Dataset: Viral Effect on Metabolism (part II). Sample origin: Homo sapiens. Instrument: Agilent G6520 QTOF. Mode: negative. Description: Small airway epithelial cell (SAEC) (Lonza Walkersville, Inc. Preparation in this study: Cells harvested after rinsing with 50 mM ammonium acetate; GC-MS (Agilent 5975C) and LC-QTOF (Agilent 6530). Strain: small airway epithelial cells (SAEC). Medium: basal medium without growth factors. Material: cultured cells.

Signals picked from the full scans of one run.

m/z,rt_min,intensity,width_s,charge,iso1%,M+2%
401.128,2.09,4.3e4,19,1,17,5
445.186,2.09,1.1e4,21,-,-,-
721.179,2.09,7.9e3,17,1,33,18
364.093,2.09,6.4e3,21,1,27,-
473.218,2.09,4.7e3,20,-,-,-
741.182,2.09,4.0e3,17,-,-,-
219.175,2.12,6.5e4,16,1,17,-
743.169,2.12,4.0e3,18,-,-,-
727.188,2.14,5.4e3,19,-,-,-
205.159,2.16,1.1e4,18,-,-,-
399.068,2.16,4.6e3,26,-,-,-
367.104,2.17,1.1e4,23,-,-,-
377.084,2.26,9.8e4,11,1,15,36
521.170,2.26,4.3e3,25,-,-,-
766.529,2.27,4.4e3,7,-,-,-
215.032,2.29,3.0e4,10,-,-,-
764.538,2.29,5.0e3,7,-,-,-
579.206,2.29,4.9e3,9,1,27,15
186.973,2.29,4.0e3,10,-,-,-
217.030,2.31,1.1e4,10,1,9,-
237.091,2.31,1.0e4,10,1,13,-
221.027,2.31,4.8e3,10,-,-,-
154.947,2.32,1.1e4,10,-,-,-
265.148,2.32,6.0e3,9,1,17,-
172.958,2.34,1.5e4,10,-,-,-
116.928,2.34,4.5e3,9,-,-,-
119.036,2.37,1.2e5,18,1,7,-
966.996,2.37,9.7e4,14,1,19,3
982.991,2.37,8.0e4,13,1,22,3
966.000,2.37,3.7e4,14,-,-,-
940.001,2.37,1.8e4,11,1,20,5
996.010,2.37,1.6e4,17,1,22,6
125.008,2.37,1.1e4,10,1,7,12
955.971,2.37,9.5e3,15,-,-,-
325.184,2.37,4.1e3,13,1,23,-
820.572,2.39,3.9e4,4,1,46,17
794.549,2.39,1.4e4,3,1,37,-
780.575,2.39,9.6e3,5,-,-,-
779.570,2.39,9.0e3,4,-,-,-
807.593,2.39,6.6e3,4,-,-,-
671.464,2.39,5.2e3,4,-,-,-
830.594,2.39,4.6e3,15,-,-,-
790.553,2.41,3.0e4,5,1,49,-
816.573,2.41,2.2e4,5,1,53,-
844.602,2.41,1.9e4,5,1,51,-
764.549,2.41,1.7e4,7,1,60,-
776.572,2.41,1.4e4,6,-,-,-
788.543,2.41,9.7e3,4,1,46,-
616.469,2.41,5.4e3,13,1,38,-
842.590,2.41,4.3e3,4,1,53,-
736.522,2.41,3.9e3,5,-,-,-
737.534,2.41,3.9e3,14,-,-,-
233.154,2.42,3.5e4,5,-,-,-
761.578,2.42,2.8e4,4,-,-,-
235.181,2.42,1.3e4,5,-,-,-
482.326,2.42,8.2e3,4,1,37,-
759.567,2.42,4.8e3,6,-,-,-
554.342,2.42,4.0e3,4,1,34,-
264.160,2.44,2.7e4,5,-,-,-
750.543,2.47,1.5e4,12,1,47,-
752.557,2.47,1.5e4,17,1,44,22
253.074,2.47,5.2e3,114,-,-,-
134.047,2.47,5.1e3,10,-,-,-
748.527,2.49,1.1e4,9,1,51,-
766.538,2.49,7.5e3,9,1,50,-
768.551,2.49,6.6e3,12,1,43,26
742.538,2.51,3.4e4,13,1,45,29
724.527,2.51,2.6e4,11,1,43,-
726.542,2.51,2.1e4,15,1,45,-
722.512,2.51,1.6e4,10,1,45,-
740.522,2.51,1.1e4,10,1,50,-
728.556,2.51,7.3e3,20,1,47,-
738.511,2.51,3.9e3,15,1,46,-
714.506,2.54,3.3e4,10,1,47,-
696.495,2.54,7.8e3,9,1,45,-
712.493,2.54,4.4e3,9,1,44,-
363.090,2.56,3.2e4,67,-,-,-
698.511,2.56,2.3e4,12,1,45,-
716.521,2.56,2.2e4,13,1,39,11
1056.624,2.56,4.8e3,13,1,58,-
700.527,2.57,5.5e4,14,1,41,13
672.495,2.57,2.9e4,10,1,44,18
688.490,2.57,1.4e4,10,1,41,18
686.476,2.57,9.9e3,8,1,41,-
1040.628,2.59,4.1e3,15,1,58,-
1014.613,2.61,6.0e3,12,1,50,30
1058.637,2.62,3.9e3,16,1,60,28
209.069,2.62,3.9e3,64,-,-,-
1042.643,2.64,1.2e4,14,1,56,23
402.132,2.64,6.4e3,70,-,-,-
721.179,2.64,5.5e3,62,-,-,-
1084.654,2.64,4.6e3,17,1,60,65
1068.658,2.66,4.0e3,17,1,56,-
794.949,2.66,3.9e3,11,1,20,-
364.093,2.67,4.7e3,68,-,-,-
521.171,2.67,4.0e3,93,-,-,-
705.205,2.69,1.6e4,65,-,-,-
423.110,2.71,4.8e3,63,1,22,-
388.154,2.72,6.1e3,8,1,25,-
385.072,2.72,4.1e3,62,-,-,-
1033.987,2.74,1.8e4,4,-,-,-
1040.038,2.74,1.2e4,4,1,27,-
1176.235,2.74,8.4e3,4,1,42,-
399.097,2.74,5.7e3,8,-,-,-
706.208,2.74,5.3e3,60,-,-,-
821.533,2.77,5.9e3,9,1,52,-
506.288,2.77,4.7e3,9,1,37,-
489.277,2.77,4.4e3,11,1,35,-
823.548,2.79,7.2e3,9,1,49,-
825.562,2.79,5.9e3,8,1,48,-
819.522,2.79,3.9e3,8,1,55,-
799.547,2.81,5.3e4,9,1,47,-
797.532,2.81,4.9e4,9,1,47,-
795.517,2.82,2.2e4,9,1,46,-
793.503,2.82,4.8e3,10,1,59,-
280.983,2.82,4.1e3,51,-,-,-
773.533,2.84,2.1e5,9,1,44,18
771.517,2.84,1.0e5,9,1,46,-
769.501,2.84,2.5e4,9,1,47,-
1115.649,2.84,7.0e3,10,1,63,-
749.524,2.86,1.0e4,18,-,-,-
767.486,2.86,5.5e3,8,-,-,-
745.502,2.87,1.1e5,9,1,43,-
743.487,2.87,2.9e4,9,1,46,-
1087.619,2.87,4.6e3,11,1,58,-
719.485,2.91,2.6e4,11,1,44,-
717.471,2.91,1.6e4,9,1,41,-
721.498,2.91,8.8e3,12,-,-,-
473.281,2.91,5.6e3,8,-,-,-
464.313,2.92,1.3e4,11,-,-,-
421.226,2.96,9.1e4,9,1,24,9
480.307,2.96,1.1e4,13,-,-,-
763.342,2.96,1.1e4,8,1,40,18
469.283,2.96,7.2e3,9,1,26,14
513.308,2.96,4.8e3,9,1,27,-
381.231,2.97,1.8e4,9,1,23,9
425.256,2.97,1.2e4,9,1,24,10
462.297,2.97,1.0e4,11,1,29,-
321.210,2.97,6.1e3,9,1,21,-
337.206,2.99,1.9e4,6,1,21,-
502.292,2.99,6.0e3,11,1,30,-
747.516,3.01,7.5e4,18,1,44,-
465.304,3.01,4.3e4,8,1,31,11
1089.633,3.01,8.3e3,11,1,55,26
807.422,3.01,6.7e3,9,1,44,24
778.398,3.01,6.4e3,12,1,41,19
307.194,3.01,3.8e3,9,1,25,-
478.292,3.02,2.3e4,13,1,31,-
436.282,3.02,2.3e4,12,1,28,-
820.408,3.02,5.5e3,14,1,51,-
485.278,3.04,4.6e3,10,1,31,14
500.275,3.04,4.1e3,14,1,32,-
397.225,3.06,1.9e4,9,1,24,9
441.252,3.06,1.0e4,10,1,26,-
635.294,3.06,5.6e3,9,1,29,-
293.179,3.07,3.1e4,9,1,17,7
353.199,3.07,2.9e4,9,1,21,8
248.973,3.07,1.9e4,62,-,-,-
452.276,3.07,4.7e3,15,1,30,-
398.227,3.07,4.2e3,11,-,-,-
309.174,3.09,3.2e4,9,1,17,-
285.100,3.09,1.6e4,396,-,-,-
299.132,3.09,9.7e3,9,1,24,-
651.288,3.11,4.6e3,8,1,35,-
450.262,3.12,7.9e3,15,1,28,-
339.199,3.17,1.1e4,10,1,22,-
230.987,3.17,5.1e3,53,-,-,-
265.148,3.19,5.9e4,10,1,14,7
607.262,3.19,1.1e4,9,1,35,13
250.145,3.21,1.6e4,9,1,20,4
367.356,3.22,5.4e3,11,1,30,-
667.299,3.22,4.8e3,10,1,42,-
325.183,3.24,3.9e4,10,1,21,7
365.341,3.29,4.4e3,11,1,34,-
311.168,3.31,3.6e4,10,1,20,8
653.284,3.31,5.0e3,10,1,35,16
367.105,3.39,6.2e4,27,1,16,6
366.108,3.39,1.5e4,26,-,-,-
297.151,3.42,1.7e4,11,1,22,-
472.199,3.44,1.3e4,53,-,-,-
355.284,3.47,3.8e3,12,-,-,-
130.087,3.49,1.6e5,46,1,7,-
915.593,3.49,5.2e3,14,1,55,29
311.294,3.49,4.5e3,13,1,29,-
134.047,3.51,2.3e5,31,1,7,-
913.579,3.51,5.6e3,15,1,51,-
310.148,3.52,1.7e4,41,-,-,-
887.565,3.56,2.3e5,15,1,50,-
209.077,3.56,6.2e3,10,-,-,-
249.022,3.56,5.3e3,12,-,-,-
871.567,3.56,5.2e3,16,1,64,-
885.549,3.57,8.2e4,15,1,51,-
873.579,3.57,7.5e3,15,1,48,43
249.018,3.57,4.9e3,6,-,-,-
883.533,3.61,1.2e4,15,1,53,-
509.349,3.61,5.2e3,13,1,41,-
283.264,3.62,6.4e5,13,1,19,2
845.553,3.64,1.2e4,15,1,51,-
463.325,3.64,7.4e3,14,1,29,-
379.250,3.64,4.9e3,15,1,29,-
